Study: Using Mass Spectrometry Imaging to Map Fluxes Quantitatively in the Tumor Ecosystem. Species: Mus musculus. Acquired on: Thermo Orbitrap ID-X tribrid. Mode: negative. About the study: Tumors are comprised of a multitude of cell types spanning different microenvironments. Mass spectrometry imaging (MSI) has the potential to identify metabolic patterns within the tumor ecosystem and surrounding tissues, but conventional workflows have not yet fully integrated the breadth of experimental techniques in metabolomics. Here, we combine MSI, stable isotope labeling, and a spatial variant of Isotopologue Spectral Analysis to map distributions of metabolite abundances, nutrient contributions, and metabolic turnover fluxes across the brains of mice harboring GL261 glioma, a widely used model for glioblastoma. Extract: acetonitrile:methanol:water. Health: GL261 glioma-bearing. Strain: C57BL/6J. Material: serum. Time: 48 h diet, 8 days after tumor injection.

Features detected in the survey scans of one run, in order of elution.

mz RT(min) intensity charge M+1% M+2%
170.998 2.31 3.0e3 - - -
215.092 2.31 2.8e3 - - -
157.123 2.35 8.7e4 - - -
152.001 2.35 2.3e4 1 10 -
101.060 2.35 1.5e4 - - -
205.160 2.35 6.3e3 - - -
241.103 2.35 5.3e3 - - -
283.256 2.35 4.9e3 - - -
255.222 2.35 4.2e3 - - -
292.891 2.38 3.2e4 - - -
95.952 2.38 1.3e4 - - -
249.007 2.38 1.3e4 - - -
241.101 2.38 8.8e3 - - -
370.867 2.38 8.0e3 1 32 -
96.960 2.38 7.5e3 - - -
240.098 2.38 5.9e3 - - -
358.880 2.38 5.4e3 - - -
176.929 2.38 5.0e3 - - -
238.091 2.38 3.9e3 - - -
275.086 2.38 3.8e3 - - -
152.002 2.42 2.3e4 1 10 -
235.953 2.42 2.2e4 - - -
182.990 2.42 1.4e4 - - -
255.225 2.42 1.0e4 - - -
173.957 2.42 9.2e3 - - -
152.004 2.42 8.5e3 - - -
157.088 2.42 8.1e3 - - -
118.992 2.42 6.7e3 - - -
415.876 2.42 6.4e3 - - -
174.956 2.42 6.0e3 - - -
552.821 2.42 5.5e3 1 44 -
312.172 2.42 4.4e3 - - -
234.924 2.42 4.0e3 - - -
366.036 2.42 3.8e3 - - -
111.000 2.42 2.9e3 - - -
132.868 2.42 2.8e3 - - -
456.833 2.42 2.7e3 - - -
818.556 2.42 2.7e3 - - -
166.054 2.45 9.6e4 - - -
474.843 2.45 4.8e4 1 29 18
